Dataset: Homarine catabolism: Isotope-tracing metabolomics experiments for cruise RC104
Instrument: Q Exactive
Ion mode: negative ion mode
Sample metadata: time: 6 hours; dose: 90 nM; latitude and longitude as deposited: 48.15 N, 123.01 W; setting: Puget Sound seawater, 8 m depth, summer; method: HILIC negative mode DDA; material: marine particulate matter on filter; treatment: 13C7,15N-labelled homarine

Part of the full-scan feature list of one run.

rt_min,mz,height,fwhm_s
23.49,241.084,4.2e4,24
23.49,196.062,3.1e4,20
23.49,172.969,2.5e4,77
23.49,161.054,2.1e4,18
23.51,63.999,3.9e4,19
23.51,170.046,3.1e4,23
23.51,107.060,2.7e4,9
23.51,163.070,2.4e4,22
23.51,117.029,2.2e4,16
23.51,137.047,1.9e4,8
23.54,151.038,2.8e4,16
23.54,108.008,2.3e4,21
23.54,158.054,2.2e4,25
23.54,156.907,2.0e4,10
23.54,179.065,1.9e4,7
23.54,124.998,1.7e4,11
23.56,280.905,3.5e4,11
23.56,304.920,2.3e4,8
23.56,61.006,2.0e4,22
23.58,238.948,5.5e4,15
23.58,256.911,2.6e4,10
23.58,138.055,2.2e4,10
23.58,223.924,1.8e4,6
23.60,184.035,2.6e4,19
23.62,247.912,5.0e4,11
23.62,106.016,4.9e4,14
23.62,211.062,4.3e4,13
23.62,259.919,3.1e4,8
23.62,242.104,2.9e4,18
23.62,240.088,2.8e4,19
23.62,222.063,2.0e4,21
23.62,61.003,1.9e4,24
23.64,183.067,3.8e4,14
23.64,149.071,2.9e4,19
23.64,155.035,2.6e4,40
23.64,142.050,2.3e4,19
23.64,64.005,2.1e4,13
23.65,99.007,5.0e4,10
23.65,61.998,3.9e4,34
23.65,210.078,3.2e4,30
